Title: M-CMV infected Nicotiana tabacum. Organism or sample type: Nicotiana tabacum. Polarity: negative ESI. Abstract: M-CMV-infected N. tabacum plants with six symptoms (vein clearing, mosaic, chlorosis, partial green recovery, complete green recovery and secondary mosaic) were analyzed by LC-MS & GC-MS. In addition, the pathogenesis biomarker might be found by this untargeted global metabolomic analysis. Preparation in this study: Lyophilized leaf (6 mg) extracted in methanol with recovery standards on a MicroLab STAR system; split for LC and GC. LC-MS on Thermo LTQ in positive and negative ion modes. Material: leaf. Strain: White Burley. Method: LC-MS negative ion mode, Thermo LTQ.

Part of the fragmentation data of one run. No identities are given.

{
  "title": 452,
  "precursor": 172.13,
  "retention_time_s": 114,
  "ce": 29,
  "peaks": {"171.92": 100, "153.95": 86, "152.97": 39, "72.91": 2}
}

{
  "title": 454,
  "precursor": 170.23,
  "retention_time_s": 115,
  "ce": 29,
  "peaks": {"169.97": 23, "153.90": 5, "152.91": 100, "152.02": 45, "71.82": 4}
}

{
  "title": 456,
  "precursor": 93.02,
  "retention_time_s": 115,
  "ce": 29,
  "peaks": {"92.71": 100, "60.91": 1}
}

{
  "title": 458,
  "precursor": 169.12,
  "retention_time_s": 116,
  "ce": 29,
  "peaks": {"169.06": 22, "153.05": 54, "151.99": 100, "151.10": 6, "71.88": 4}
}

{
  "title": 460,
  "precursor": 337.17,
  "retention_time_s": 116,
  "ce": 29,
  "peaks": {"190.96": 100, "162.88": 8}
}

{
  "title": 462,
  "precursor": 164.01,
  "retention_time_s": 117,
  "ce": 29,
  "peaks": {"163.95": 100, "146.91": 100, "71.90": 3}
}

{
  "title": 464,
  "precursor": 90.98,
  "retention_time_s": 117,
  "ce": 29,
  "peaks": {"90.68": 100, "75.93": 1}
}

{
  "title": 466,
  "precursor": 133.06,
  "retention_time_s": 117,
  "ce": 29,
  "peaks": {"132.88": 100, "114.96": 5}
}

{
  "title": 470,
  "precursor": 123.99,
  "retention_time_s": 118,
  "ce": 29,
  "peaks": {"123.83": 75, "105.82": 7, "104.82": 38, "103.84": 14, "92.88": 11, "91.82": 14, "79.91": 54, "79.08": 25, "61.84": 100, "61.16": 13}
}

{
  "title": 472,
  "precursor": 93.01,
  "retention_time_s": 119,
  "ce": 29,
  "peaks": {"92.77": 100, "72.02": 1, "61.99": 1}
}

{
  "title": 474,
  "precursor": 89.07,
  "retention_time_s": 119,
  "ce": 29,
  "peaks": {"88.70": 100, "75.93": 1, "74.74": 1}
}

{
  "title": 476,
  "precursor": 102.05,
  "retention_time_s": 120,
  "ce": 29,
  "peaks": {"101.86": 100, "72.85": 1}
}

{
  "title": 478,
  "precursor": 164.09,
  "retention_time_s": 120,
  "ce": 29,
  "peaks": {"163.87": 45, "148.94": 4, "147.82": 7, "146.84": 100, "135.86": 2, "132.88": 2, "120.87": 4, "118.78": 2, "71.58": 3}
}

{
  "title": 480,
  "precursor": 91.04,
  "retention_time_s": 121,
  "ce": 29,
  "peaks": {"90.85": 100, "72.97": 1}
}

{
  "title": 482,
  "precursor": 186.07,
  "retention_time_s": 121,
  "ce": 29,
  "peaks": {"186.07": 11, "168.97": 3, "167.00": 2, "125.93": 5, "124.92": 100}
}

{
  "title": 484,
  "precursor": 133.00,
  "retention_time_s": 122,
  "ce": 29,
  "peaks": {"132.88": 100, "114.87": 4}
}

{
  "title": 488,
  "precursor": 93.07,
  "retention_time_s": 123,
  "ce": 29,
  "peaks": {"92.78": 100, "73.88": 1, "61.94": 1}
}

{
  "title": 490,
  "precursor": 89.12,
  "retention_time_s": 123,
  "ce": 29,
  "peaks": {"88.75": 100, "87.80": 22}
}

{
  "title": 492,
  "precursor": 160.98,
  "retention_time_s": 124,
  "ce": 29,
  "peaks": {"161.05": 19, "142.81": 17, "132.83": 36, "130.90": 52, "116.80": 100, "114.99": 8, "112.88": 21, "100.78": 51, "88.86": 14, "72.81": 20}
}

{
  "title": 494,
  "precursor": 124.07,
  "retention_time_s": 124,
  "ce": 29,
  "peaks": {"123.82": 74, "105.84": 7, "104.79": 52, "103.88": 11, "92.75": 7, "91.76": 6, "90.85": 2, "79.58": 75, "61.64": 100, "59.82": 6}
}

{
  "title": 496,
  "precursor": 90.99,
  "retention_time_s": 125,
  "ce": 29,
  "peaks": {"90.82": 100, "89.90": 12}
}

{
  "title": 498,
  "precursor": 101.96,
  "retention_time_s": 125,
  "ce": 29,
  "peaks": {"101.84": 100, "82.82": 1, "72.84": 1}
}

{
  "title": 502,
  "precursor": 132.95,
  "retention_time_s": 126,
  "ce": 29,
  "peaks": {"132.90": 100, "114.93": 4, "88.99": 1}
}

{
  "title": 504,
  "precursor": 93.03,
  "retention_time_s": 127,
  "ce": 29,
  "peaks": {"92.75": 100, "61.90": 1}
}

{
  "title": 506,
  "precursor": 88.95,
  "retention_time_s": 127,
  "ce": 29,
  "peaks": {"88.90": 100, "87.89": 30}
}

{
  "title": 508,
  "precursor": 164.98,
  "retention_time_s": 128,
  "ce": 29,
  "peaks": {"164.93": 12, "151.03": 4, "148.89": 8, "147.89": 10, "146.80": 100, "136.88": 11, "135.99": 4, "132.89": 4, "120.88": 6, "101.79": 8}
}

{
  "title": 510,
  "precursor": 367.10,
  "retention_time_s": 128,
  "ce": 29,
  "peaks": {"192.94": 6, "190.91": 100, "172.97": 2}
}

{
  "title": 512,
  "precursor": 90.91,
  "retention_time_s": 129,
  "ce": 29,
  "peaks": {"90.91": 100, "90.00": 17}
}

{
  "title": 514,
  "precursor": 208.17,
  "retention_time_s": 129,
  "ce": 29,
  "peaks": {"189.93": 7, "189.04": 3, "164.91": 7, "163.98": 100, "162.94": 4, "145.98": 8, "145.02": 4, "120.96": 10, "119.87": 20, "118.83": 4}
}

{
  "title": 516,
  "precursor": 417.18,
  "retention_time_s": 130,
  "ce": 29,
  "peaks": {"208.03": 100}
}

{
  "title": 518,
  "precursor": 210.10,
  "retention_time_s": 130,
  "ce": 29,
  "peaks": {"190.90": 7, "189.85": 4, "165.99": 5, "164.96": 100, "164.00": 18, "146.89": 8, "145.96": 5, "122.04": 8, "120.90": 19, "120.01": 11}
}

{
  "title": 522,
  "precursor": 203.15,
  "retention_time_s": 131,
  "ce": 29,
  "peaks": {"202.94": 7, "185.90": 9, "172.98": 3, "160.01": 3, "159.00": 100, "141.87": 11, "115.88": 27}
}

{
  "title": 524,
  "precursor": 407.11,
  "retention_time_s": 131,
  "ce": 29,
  "peaks": {"203.03": 100}
}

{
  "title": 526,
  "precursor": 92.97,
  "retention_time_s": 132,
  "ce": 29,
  "peaks": {"92.80": 100, "91.87": 5}
}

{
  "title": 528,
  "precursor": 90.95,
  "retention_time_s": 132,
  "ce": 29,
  "peaks": {"90.84": 100, "59.02": 1}
}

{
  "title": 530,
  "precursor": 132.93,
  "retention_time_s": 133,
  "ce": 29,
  "peaks": {"132.96": 100, "114.80": 6, "88.90": 1}
}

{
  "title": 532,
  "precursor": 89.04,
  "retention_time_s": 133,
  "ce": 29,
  "peaks": {"88.78": 100, "70.92": 1}
}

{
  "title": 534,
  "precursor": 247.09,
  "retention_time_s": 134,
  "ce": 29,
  "peaks": {"173.98": 8, "172.99": 100, "154.95": 4, "111.79": 3, "110.85": 42}
}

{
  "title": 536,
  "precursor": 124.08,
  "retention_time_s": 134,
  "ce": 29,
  "peaks": {"123.86": 47, "104.80": 27, "103.83": 8, "96.83": 3, "92.79": 5, "91.83": 4, "90.69": 3, "79.76": 72, "79.11": 24, "61.72": 100}
}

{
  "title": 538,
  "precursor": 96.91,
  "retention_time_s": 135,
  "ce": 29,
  "peaks": {"96.67": 100, "52.66": 3}
}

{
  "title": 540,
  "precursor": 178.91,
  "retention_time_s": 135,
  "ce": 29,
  "peaks": {"179.03": 7, "160.86": 100, "148.88": 19, "142.89": 42, "134.81": 23, "132.83": 14, "130.92": 14, "118.68": 34, "112.75": 9, "88.65": 38}
}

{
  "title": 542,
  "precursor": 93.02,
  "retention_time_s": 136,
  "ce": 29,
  "peaks": {"92.80": 100, "61.92": 1}
}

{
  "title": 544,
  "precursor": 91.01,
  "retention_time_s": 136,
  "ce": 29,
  "peaks": {"90.78": 100, "89.95": 8}
}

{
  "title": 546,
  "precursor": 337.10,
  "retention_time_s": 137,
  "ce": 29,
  "peaks": {"172.90": 100, "163.01": 7}
}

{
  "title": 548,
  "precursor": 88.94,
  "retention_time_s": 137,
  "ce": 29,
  "peaks": {"88.72": 100, "76.97": 1}
}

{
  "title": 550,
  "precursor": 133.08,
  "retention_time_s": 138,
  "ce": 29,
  "peaks": {"132.91": 100, "114.83": 7}
}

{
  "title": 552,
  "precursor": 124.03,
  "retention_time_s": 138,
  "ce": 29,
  "peaks": {"123.89": 39, "105.85": 4, "104.91": 17, "103.66": 6, "92.86": 3, "91.70": 3, "79.72": 61, "79.07": 10, "61.64": 100}
}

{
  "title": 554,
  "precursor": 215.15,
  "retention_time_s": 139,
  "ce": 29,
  "peaks": {"215.04": 2, "198.09": 13, "197.05": 100, "170.04": 2, "153.92": 3, "153.02": 33}
}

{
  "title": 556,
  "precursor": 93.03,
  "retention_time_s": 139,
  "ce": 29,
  "peaks": {"92.78": 100, "73.94": 1, "62.09": 1}
}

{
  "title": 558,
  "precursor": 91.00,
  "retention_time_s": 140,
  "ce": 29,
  "peaks": {"90.68": 100, "72.97": 1, "60.94": 1}
}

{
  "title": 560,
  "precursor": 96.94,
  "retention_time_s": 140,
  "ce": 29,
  "peaks": {"96.81": 100, "52.66": 4}
}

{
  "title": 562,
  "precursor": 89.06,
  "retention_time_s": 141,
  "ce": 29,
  "peaks": {"88.76": 100, "87.74": 17}
}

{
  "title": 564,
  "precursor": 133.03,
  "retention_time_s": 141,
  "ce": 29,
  "peaks": {"132.86": 100, "114.78": 5, "88.97": 1}
}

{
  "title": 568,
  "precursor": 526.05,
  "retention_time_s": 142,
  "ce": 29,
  "peaks": {"507.95": 4, "466.03": 12, "408.15": 100, "406.25": 5, "390.24": 4}
}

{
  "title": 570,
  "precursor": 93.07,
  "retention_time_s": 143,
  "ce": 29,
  "peaks": {"92.78": 100, "91.85": 5}
}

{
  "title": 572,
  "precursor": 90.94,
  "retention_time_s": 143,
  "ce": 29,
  "peaks": {"90.81": 100, "75.94": 1, "58.93": 1}
}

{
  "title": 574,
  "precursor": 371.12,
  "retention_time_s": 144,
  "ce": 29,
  "peaks": {"353.06": 7, "250.13": 9, "249.07": 100, "231.03": 7, "120.81": 4, "112.82": 4}
}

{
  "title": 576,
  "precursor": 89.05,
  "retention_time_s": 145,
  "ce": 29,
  "peaks": {"88.70": 100, "87.71": 18}
}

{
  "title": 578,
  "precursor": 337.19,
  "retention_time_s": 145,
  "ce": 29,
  "peaks": {"191.97": 2, "190.90": 100, "172.95": 17, "162.94": 8}
}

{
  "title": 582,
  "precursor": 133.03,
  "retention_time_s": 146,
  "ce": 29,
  "peaks": {"132.88": 100, "114.82": 6, "113.89": 1, "88.93": 1}
}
